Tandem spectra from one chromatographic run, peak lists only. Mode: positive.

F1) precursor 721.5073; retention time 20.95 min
Mass, Relative
184.105, 100.0
703.582, 86.8
663.660, 69.7
661.586, 55.5
685.583, 52.4
636.410, 43.2
597.626, 42.1
702.824, 38.9
592.910, 37.3
704.503, 34.5
633.455, 27.6
591.365, 27.5
269.166, 25.3
710.132, 24.7
521.384, 22.7
694.070, 21.7
506.566, 18.9
567.272, 18.7
684.749, 18.6
481.263, 18.2
596.697, 17.5
604.317, 16.8
415.255, 16.6
677.295, 16.2
373.298, 12.9
441.322, 12.6
436.422, 12.4
637.135, 12.3

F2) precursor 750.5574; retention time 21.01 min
Mass, Relative
184.074, 100.0
185.077, 19.8
186.078, 6.2
125.000, 2.2

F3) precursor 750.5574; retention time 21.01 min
Mass, Relative
184.005, 100.0
663.400, 20.0
185.116, 19.3
625.562, 10.7
626.640, 9.9
732.598, 6.8
664.834, 6.0
186.080, 2.8
733.527, 2.8
690.213, 2.6
692.432, 2.3

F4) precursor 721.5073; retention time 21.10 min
Mass, Relative
184.181, 100.0
185.219, 31.3
703.587, 21.7
663.554, 20.7
283.888, 18.9
479.279, 18.1
187.188, 17.5
574.690, 15.6
660.582, 15.5
702.615, 15.4
470.433, 13.4
526.801, 11.2
421.406, 10.6
649.330, 10.5
186.170, 8.8
507.329, 7.1
690.838, 6.4
480.568, 6.1
255.307, 5.9
704.677, 5.8
489.386, 5.3
301.031, 4.7
661.629, 3.7
545.330, 3.4
557.199, 3.1
588.902, 2.6
636.599, 2.6
675.520, 2.4

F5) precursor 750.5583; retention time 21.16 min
Mass, Relative
184.074, 100.0
185.077, 20.4
186.078, 7.6
691.531, 6.1
125.000, 4.5
567.567, 3.3
536.753, 3.1
622.650, 3.1
331.816, 3.0
653.821, 2.9
579.253, 2.9
575.580, 2.9
449.729, 2.9
232.032, 2.8
454.802, 2.8
740.782, 2.8
414.463, 2.8
380.015, 2.7
159.892, 2.6
171.928, 2.6

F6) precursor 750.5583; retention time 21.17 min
Mass, Relative
184.084, 100.0
691.603, 94.9
732.614, 39.2
626.635, 33.7
663.516, 30.6
721.478, 29.2
625.707, 28.9
692.505, 27.6
715.504, 21.8
609.677, 21.7
733.530, 19.9
185.106, 19.3
707.629, 16.6
665.377, 15.6
689.710, 15.1
690.767, 14.5
718.759, 12.0
664.498, 10.7
689.010, 9.9
561.372, 9.7
462.371, 9.6
451.369, 8.9
676.389, 8.6
536.289, 8.1
632.990, 8.1
647.397, 7.0
674.200, 6.9
608.841, 6.9

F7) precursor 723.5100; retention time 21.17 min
Mass, Relative
184.073, 100.0
185.077, 28.3
186.078, 18.4
146.983, 12.0
401.188, 6.8
678.994, 6.5
523.236, 6.3
520.999, 5.7
458.358, 5.7
130.940, 5.3
322.911, 5.2
559.359, 5.1
469.753, 5.0
229.793, 5.0

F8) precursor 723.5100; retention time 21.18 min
Mass, Relative
705.487, 100.0
723.502, 89.8
706.497, 70.6
184.046, 48.0
664.499, 47.8
599.519, 46.1
680.395, 18.7
186.064, 11.6
665.417, 10.8
185.108, 10.6
663.630, 7.7
662.964, 7.4
537.232, 7.0
608.561, 6.5
635.455, 5.8
598.493, 5.6
580.361, 5.4
694.324, 5.3
633.479, 4.6
593.433, 4.5
667.423, 4.3
624.682, 4.1
323.347, 4.1
687.072, 4.0
641.918, 3.9
438.995, 3.7
462.491, 3.6
422.404, 3.4

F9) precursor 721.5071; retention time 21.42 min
Mass, Relative
184.012, 100.0
185.020, 6.6
663.496, 5.2
703.731, 4.7
702.939, 3.0
661.493, 2.8
704.549, 2.7
636.051, 2.1

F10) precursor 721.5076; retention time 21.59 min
Mass, Relative
184.074, 100.0
185.077, 12.1
488.348, 6.0
270.772, 5.8
406.756, 5.6
679.140, 5.5
115.040, 5.3
117.082, 5.2
112.084, 4.0

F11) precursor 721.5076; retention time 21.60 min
Mass, Relative
703.663, 100.0
661.376, 99.2
663.442, 93.8
184.074, 66.7
636.699, 57.7
704.638, 48.7
597.727, 37.8
591.459, 35.0
647.516, 29.3
517.337, 27.6
469.440, 25.9
685.450, 22.2
664.247, 22.0
675.688, 21.6
635.909, 20.4
503.352, 19.1
386.854, 18.9
665.660, 18.6
545.374, 18.5
425.479, 18.1
662.776, 16.2
617.409, 16.1
702.879, 15.8
575.463, 15.8
535.244, 15.6
550.372, 15.0
693.553, 14.7
465.353, 13.8

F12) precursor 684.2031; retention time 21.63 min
Mass, Relative
341.018, 100.0
355.071, 63.2
359.029, 62.5
221.085, 44.1
429.090, 37.6
149.045, 24.6
225.043, 23.1
281.052, 18.7
400.985, 16.8
285.010, 15.1
239.096, 11.9
299.062, 10.8
147.066, 9.6
267.000, 9.4
207.033, 9.2
475.004, 6.6
223.064, 6.4
418.996, 4.0
324.987, 3.1
415.038, 2.9
295.104, 2.6
167.056, 2.3
489.056, 2.2

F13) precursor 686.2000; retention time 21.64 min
Mass, Relative
343.016, 100.0
341.018, 95.1
361.027, 64.4
357.069, 61.1
221.085, 60.7
355.071, 56.3
359.030, 54.4
342.019, 49.2
431.088, 48.7
149.045, 46.5
225.044, 36.9
360.030, 33.6
356.071, 29.8
429.089, 20.7
285.011, 20.7
281.052, 20.0
147.066, 19.7
223.079, 19.1
239.096, 18.6
430.090, 16.5
402.983, 16.3
222.085, 15.8
267.000, 13.3
207.032, 12.4
283.049, 11.9
299.062, 11.9
477.002, 11.4
400.985, 11.2

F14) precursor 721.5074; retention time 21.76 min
Mass, Relative
184.074, 100.0
185.078, 15.3
146.982, 13.9
378.771, 13.5
669.657, 13.3
439.706, 12.5
323.094, 12.5
592.540, 12.3
356.793, 12.0
629.064, 11.9
178.964, 11.3
131.152, 11.2

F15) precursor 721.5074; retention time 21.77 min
Mass, Relative
703.626, 100.0
661.275, 86.3
704.557, 46.7
663.375, 45.5
685.510, 27.4
636.596, 22.3
419.205, 19.3
597.643, 18.2
184.087, 16.8
686.521, 16.5
706.318, 15.8
283.256, 15.7
591.370, 15.6
575.551, 15.3
677.244, 15.3
533.406, 15.3
647.321, 15.0
534.623, 14.7
675.571, 14.6
463.282, 14.5
479.303, 14.3
702.840, 14.1
579.469, 13.9
345.373, 13.4
632.480, 13.2
595.302, 12.8
379.224, 12.5
687.544, 12.5

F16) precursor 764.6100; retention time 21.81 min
Mass, Relative
184.042, 100.0
185.027, 26.0
186.049, 9.2

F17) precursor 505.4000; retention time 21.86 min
Mass, Relative
447.288, 100.0
163.014, 71.4
446.276, 67.1
252.216, 49.5
128.858, 47.6
451.994, 38.9
167.085, 35.8
165.009, 35.3
254.094, 34.9
345.130, 34.9
404.960, 34.6
382.916, 33.7

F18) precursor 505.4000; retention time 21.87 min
Mass, Relative
447.335, 100.0
496.857, 86.3
487.349, 73.9
488.383, 46.0
445.326, 28.9
294.261, 20.3
446.220, 19.5
497.510, 16.4
470.119, 15.0
418.191, 14.1
417.233, 11.7
469.197, 11.0
449.333, 10.3
375.045, 9.8
407.301, 8.7
420.195, 7.6
391.276, 7.1
366.253, 7.1
393.330, 6.9
429.192, 6.8
389.361, 6.7
411.965, 6.7
235.120, 6.5
295.291, 6.5
339.354, 6.5
239.281, 6.3
369.296, 6.2
306.997, 6.0

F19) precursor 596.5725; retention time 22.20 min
Mass, Relative
173.127, 100.0
146.166, 99.4
391.183, 96.4
270.052, 84.0
496.690, 80.7
184.837, 80.0

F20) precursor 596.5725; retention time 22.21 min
Mass, Relative
579.514, 100.0
523.396, 76.0
578.199, 54.7
538.398, 51.8
467.250, 47.1
537.353, 37.6
536.377, 22.7
383.324, 15.8
522.489, 15.2
561.448, 14.9
511.097, 13.7
465.492, 12.2
411.275, 11.0
355.432, 10.1
566.274, 10.0
509.511, 9.7
511.860, 8.6
313.382, 7.8
587.969, 7.8
425.284, 7.7
405.471, 7.2
539.228, 7.0
409.235, 6.3
435.267, 6.3
545.345, 6.2
560.694, 5.8
310.318, 5.8
436.143, 5.7

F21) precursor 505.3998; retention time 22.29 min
Mass, Relative
505.407, 100.0
336.217, 56.3
168.029, 25.1
337.221, 23.8
285.245, 2.3
95.085, 2.2
451.323, 1.9
234.825, 1.9

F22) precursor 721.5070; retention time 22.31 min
Mass, Relative
184.073, 100.0
616.992, 39.7
375.223, 38.5
175.182, 35.9
131.888, 33.8
101.944, 32.2
447.658, 32.2
222.985, 31.6
719.016, 31.1
218.037, 30.8
240.815, 29.8

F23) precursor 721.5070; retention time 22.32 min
Mass, Relative
703.651, 100.0
663.424, 99.1
661.490, 78.9
636.341, 74.4
685.362, 58.3
704.466, 43.9
662.318, 39.6
702.874, 33.3
465.377, 32.3
660.619, 26.4
686.353, 24.9
551.763, 22.6
509.601, 22.6
591.409, 20.3
493.309, 18.9
677.079, 18.0
687.354, 16.6
577.543, 16.6
580.791, 15.9
659.426, 15.7
637.003, 15.6
665.330, 15.4
442.964, 14.8
523.463, 14.5
605.899, 14.3
403.214, 14.3
552.611, 13.9
433.475, 13.1

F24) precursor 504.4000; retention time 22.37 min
Mass, Relative
504.406, 100.0
336.217, 40.6
168.029, 12.2

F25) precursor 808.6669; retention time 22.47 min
Mass, Relative
184.073, 100.0
625.573, 34.3
198.089, 32.7
185.077, 18.9
186.077, 14.3
262.252, 12.4
749.561, 9.0
790.477, 7.7
146.982, 6.7
446.901, 4.0
624.552, 3.8
777.455, 3.6
264.263, 3.5
305.726, 3.5
413.810, 3.4
128.022, 3.4
124.077, 3.3
122.100, 3.3
133.921, 3.2
152.110, 3.2
132.916, 3.2
162.998, 2.9

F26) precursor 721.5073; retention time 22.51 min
Mass, Relative
721.506, 100.0
703.654, 17.6
663.486, 8.2
661.446, 8.0
685.490, 6.8
702.868, 6.5
704.612, 6.2
636.988, 4.2
662.799, 3.4
635.921, 3.0
633.336, 3.0
535.358, 2.8
433.533, 2.7
451.356, 2.7
617.367, 2.6
575.476, 2.6
677.376, 2.5
393.289, 2.4
483.450, 2.3
465.479, 2.3
603.405, 2.2
283.216, 2.2
605.451, 2.1
712.024, 2.0
537.527, 2.0
613.722, 1.8
621.232, 1.8
563.385, 1.8

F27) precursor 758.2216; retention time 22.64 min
Mass, Relative
281.052, 100.0
341.019, 71.1
299.062, 57.9
415.038, 56.1
149.045, 52.6
221.085, 47.6
355.071, 44.2
359.029, 43.2
225.044, 24.2
147.066, 19.5
429.090, 17.0
344.977, 13.7
239.096, 11.9
326.967, 11.8
285.010, 10.4
207.033, 10.3
475.005, 7.1
267.000, 6.8
167.056, 5.8
400.986, 5.0
503.109, 4.1
223.064, 3.9
295.104, 3.2
460.952, 2.3
209.012, 2.2
324.987, 2.1

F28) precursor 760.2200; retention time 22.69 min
Mass, Relative
281.051, 100.0
149.045, 81.2
299.062, 57.5
341.018, 53.8
221.085, 52.1
417.035, 40.6
282.052, 40.1
343.016, 38.7
283.049, 36.5
359.029, 35.9
415.037, 31.8
355.070, 31.3
342.019, 31.0
147.066, 29.8
416.038, 28.5
184.074, 26.9
225.043, 26.6
361.027, 26.2
301.059, 26.1
300.062, 23.8
357.068, 21.6
360.029, 20.5
356.071, 19.4
222.085, 13.7
239.096, 12.8
431.088, 11.2
223.079, 10.5
344.975, 10.3

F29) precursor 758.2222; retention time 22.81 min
Mass, Relative
281.052, 100.0
341.018, 65.1
299.062, 56.0
415.037, 51.3
221.085, 50.9
149.045, 49.1
359.029, 44.2
355.070, 43.5
225.043, 22.8
147.066, 17.8
429.089, 17.0
239.095, 12.8
344.977, 12.7
326.966, 11.1
285.010, 9.8
207.033, 9.7
184.074, 8.7
167.055, 6.2
266.999, 6.1
475.005, 6.0
503.112, 4.0
295.105, 3.6
400.989, 3.4
324.987, 2.9
223.064, 2.8
269.015, 2.4
253.024, 2.3
283.266, 2.3

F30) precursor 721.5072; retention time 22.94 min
Mass, Relative
663.230, 100.0
703.502, 98.4
661.306, 76.0
636.398, 55.0
704.421, 37.2
591.350, 25.3
694.932, 19.3
633.520, 16.7
685.502, 16.5
433.836, 15.5
373.358, 14.9
702.540, 14.3
483.378, 13.7
547.221, 13.3
255.250, 12.6
679.211, 12.6
683.767, 12.2
533.211, 11.8
675.396, 11.7
489.243, 11.7
607.356, 11.6
595.459, 11.5
637.375, 11.5
712.679, 11.2
335.315, 11.0
465.371, 10.8
573.505, 9.9
676.449, 9.9

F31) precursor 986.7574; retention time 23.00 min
Mass, Relative
254.248, 100.0
282.280, 30.9
733.517, 10.2
120.966, 9.2
374.206, 7.4
635.531, 5.3
732.502, 4.0
634.534, 3.1
705.501, 3.0
561.498, 2.8
609.232, 2.5
491.260, 2.3
879.473, 2.2

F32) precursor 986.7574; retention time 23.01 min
Mass, Relative
254.214, 100.0
282.210, 27.9
733.510, 18.0
732.470, 17.2
635.530, 7.2
731.430, 5.0
705.585, 3.9
374.247, 3.8
969.093, 3.5
836.614, 2.5
375.283, 2.1

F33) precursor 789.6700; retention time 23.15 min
Mass, Relative
184.049, 100.0
771.681, 26.1
185.042, 25.7
186.047, 9.6
733.312, 3.8

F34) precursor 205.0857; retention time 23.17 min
Mass, Relative
205.086, 100.0
151.086, 9.0

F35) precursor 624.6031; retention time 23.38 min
Mass, Relative
616.168, 100.0
566.642, 98.8
596.344, 90.1
607.511, 83.4
606.586, 78.4
568.375, 70.9
384.237, 47.0
313.895, 35.7
450.553, 26.9
170.212, 25.0
564.401, 23.9
536.214, 23.8
589.296, 20.5
534.597, 20.2
588.462, 19.2
590.297, 18.0
368.280, 17.1
457.861, 17.0
565.537, 16.0
550.421, 15.9
563.173, 15.7
442.159, 15.3
615.278, 14.7
503.069, 14.5
484.451, 12.7
539.213, 12.5
171.005, 11.4
570.565, 11.0

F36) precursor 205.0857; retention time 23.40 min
Mass, Relative
205.086, 100.0
197.231, 8.0

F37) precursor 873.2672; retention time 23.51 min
Mass, Relative
855.732, 100.0
812.795, 71.6
854.733, 69.9
814.812, 67.3
796.828, 58.3
813.811, 54.7
710.690, 51.1
309.275, 31.2
856.727, 30.5
815.759, 26.8
641.711, 22.9
837.622, 16.6
838.754, 15.5
741.991, 14.9
597.651, 14.3
826.721, 13.7
504.270, 13.4
711.663, 13.3
788.148, 13.2
369.231, 12.6
797.630, 12.0
798.774, 11.4
799.469, 10.5
589.680, 10.1
840.850, 9.9
825.811, 9.8
699.445, 9.6
325.160, 9.4

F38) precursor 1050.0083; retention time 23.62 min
Mass, Relative
705.413, 100.0
1031.943, 52.3
607.621, 33.3
823.722, 29.4
989.615, 23.7
1032.887, 21.1
346.077, 16.0
824.866, 15.7
706.567, 14.0
768.664, 14.0
933.898, 13.5
1004.252, 12.1
796.778, 12.1
991.731, 10.5
964.792, 10.3
606.509, 9.7
909.693, 9.2
990.640, 8.9
973.882, 8.6
902.620, 7.4
766.489, 7.3
533.558, 7.3
1013.901, 7.1
790.512, 7.0
612.685, 7.0
1012.464, 6.3
1014.725, 6.3
932.913, 6.2

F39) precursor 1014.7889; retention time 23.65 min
Mass, Relative
282.279, 100.0
120.966, 62.0
374.206, 27.2
402.238, 23.0
310.310, 21.1
635.541, 15.9
733.514, 15.6
491.253, 12.8
375.209, 12.1
732.504, 12.1
760.533, 11.7
403.243, 11.6
662.557, 11.0
634.527, 10.7
492.258, 10.2
307.299, 7.2
254.248, 6.6
97.065, 6.6
851.671, 5.8
95.086, 5.7
279.270, 5.5
633.523, 5.4
761.527, 5.4
640.585, 4.6
363.065, 3.9
881.906, 3.5
290.239, 3.3
97.101, 3.1

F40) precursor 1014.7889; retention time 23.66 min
Mass, Relative
282.265, 100.0
310.290, 30.2
760.615, 25.7
732.573, 21.3
733.569, 15.2
1014.791, 12.7
759.666, 8.7
761.611, 8.1
731.541, 7.5
374.191, 6.5
635.580, 6.3
402.255, 3.9
403.207, 3.2
375.184, 2.8
996.948, 2.6
956.429, 2.5
705.595, 2.5

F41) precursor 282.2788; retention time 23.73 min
Mass, Relative
265.228, 100.0
247.244, 47.1
264.122, 13.8
149.168, 5.2
177.196, 3.6
170.020, 3.5
184.216, 3.4
198.113, 3.3
156.171, 2.4
246.078, 2.3
125.058, 2.3
111.103, 2.3
135.146, 2.2
223.249, 2.0

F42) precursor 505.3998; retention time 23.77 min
Mass, Relative
496.828, 100.0
487.537, 97.8
445.216, 57.1
488.420, 40.9
447.476, 23.2
407.079, 22.1
253.047, 19.0
497.516, 18.0
448.234, 17.2
449.511, 11.5
421.156, 11.3
277.212, 10.8
393.466, 10.0
359.316, 9.9
420.105, 9.7
446.104, 8.8
474.961, 8.7
429.433, 8.6
263.040, 8.5
271.151, 8.3
461.537, 7.4
476.033, 7.2
329.338, 6.9
317.741, 6.9
465.975, 6.6
281.182, 6.6
392.220, 6.5
353.355, 6.4

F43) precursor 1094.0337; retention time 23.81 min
Mass, Relative
749.630, 100.0
651.617, 56.4
1035.916, 53.4
748.963, 37.0
1074.943, 19.1
466.538, 16.0
652.589, 13.3
344.650, 10.9
750.712, 10.3
467.512, 10.1
844.690, 8.8
1057.980, 8.0
1075.785, 8.0
1076.682, 7.5
465.515, 6.3
1011.329, 6.1
557.294, 5.6
853.907, 4.8
1058.689, 4.4
764.764, 4.3
839.899, 4.2
399.341, 3.9
1033.921, 3.9
788.949, 3.9
1059.719, 3.7
998.634, 3.7
650.597, 3.7
1030.630, 3.6

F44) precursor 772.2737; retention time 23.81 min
Mass, Relative
221.085, 100.0
225.043, 51.1
149.045, 42.0
281.052, 39.4
239.095, 26.5
299.062, 23.6
207.033, 22.0
295.104, 19.6
147.066, 14.6
355.071, 9.9
369.122, 6.9
209.012, 4.5
167.056, 4.3
673.516, 2.6
285.010, 2.2
313.114, 2.0
266.999, 2.0

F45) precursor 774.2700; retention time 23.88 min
Mass, Relative
221.085, 100.0
225.043, 45.2
149.045, 44.8
222.085, 35.6
281.052, 35.4
239.095, 31.9
223.081, 23.6
299.063, 20.0
207.033, 17.7
283.049, 17.6
147.065, 16.9
295.103, 16.0
226.044, 13.6
301.060, 13.6
282.052, 12.8
227.040, 12.2
296.105, 10.7
151.043, 7.2
241.094, 6.1
240.097, 5.9
167.055, 5.7
431.065, 5.6
209.029, 5.2
297.100, 4.9
355.068, 4.8
369.125, 4.6
162.077, 4.6
563.051, 4.6

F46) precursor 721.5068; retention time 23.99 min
Mass, Relative
667.484, 100.0
197.247, 97.3
719.001, 93.1
651.941, 91.4
262.205, 90.8
459.782, 90.6
537.513, 89.8
363.287, 88.8
450.074, 88.0
358.053, 86.0
662.179, 84.4
623.308, 84.2
703.102, 83.7
568.544, 82.3

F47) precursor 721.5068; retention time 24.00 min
Mass, Relative
703.704, 100.0
663.434, 79.8
636.263, 65.9
702.885, 64.1
704.674, 61.6
685.722, 47.1
662.357, 43.0
661.491, 40.0
594.478, 38.2
595.527, 29.2
479.493, 22.8
686.596, 22.8
467.264, 22.8
677.608, 21.6
437.237, 20.5
713.143, 19.6
664.307, 19.2
633.209, 18.3
684.778, 17.7
637.195, 17.2
647.340, 17.2
359.308, 16.7
593.507, 16.5
660.457, 16.4
493.350, 16.2
591.496, 15.9
603.462, 15.8
535.366, 15.0

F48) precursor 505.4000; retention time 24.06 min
Mass, Relative
407.322, 100.0
487.416, 41.1
408.344, 24.3
496.862, 18.1
488.360, 8.6
385.361, 8.5
469.293, 8.2
445.319, 8.0
447.548, 8.0
253.130, 6.8
351.247, 6.4
420.926, 6.0
449.328, 5.7
393.218, 5.3
269.040, 4.9
446.301, 3.9
459.336, 3.6
235.198, 3.5
433.363, 3.5
123.113, 3.4
268.109, 3.1
221.191, 3.0
285.259, 3.0
280.998, 3.0
277.245, 2.9
461.313, 2.8
371.269, 2.8
484.891, 2.8

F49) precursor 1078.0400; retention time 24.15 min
Mass, Relative
733.593, 100.0
732.578, 34.4
635.639, 24.2
345.674, 14.8
466.454, 12.6
731.567, 12.0
734.669, 11.6
465.428, 8.4
1060.862, 8.1
1059.797, 5.3
794.625, 5.0
636.704, 4.9
561.683, 3.8
686.852, 3.6
1031.096, 2.9
715.641, 2.9

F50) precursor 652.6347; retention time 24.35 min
Mass, Relative
634.468, 100.0
635.553, 80.8
594.562, 48.9
592.533, 27.4
596.431, 15.7
593.426, 14.1
616.373, 13.9
297.286, 12.4
337.394, 11.8
311.389, 11.8
552.332, 11.2
571.357, 11.1
386.241, 9.9
623.332, 8.2
595.288, 7.2
319.102, 7.1
579.445, 7.0
309.197, 6.7
452.424, 6.6
353.359, 6.5
591.379, 6.2
470.370, 6.1
564.907, 5.9
584.399, 5.8
586.485, 5.7
412.118, 5.6
400.032, 5.5
454.269, 4.8

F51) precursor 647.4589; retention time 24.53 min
Mass, Relative
647.461, 100.0
441.294, 18.2
347.179, 6.9
442.297, 5.0
591.399, 4.3
385.231, 2.4
403.241, 1.9
592.403, 1.6
147.118, 1.4
189.165, 1.4
348.182, 1.3
291.116, 1.2
479.273, 0.6
443.300, 0.6
535.336, 0.5

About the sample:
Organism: Homo sapiens
Acquired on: LTQ Velos ETD
Method: LC-MS/MS lipidomics, positive mode
Material: cerebrospinal fluid
Clinical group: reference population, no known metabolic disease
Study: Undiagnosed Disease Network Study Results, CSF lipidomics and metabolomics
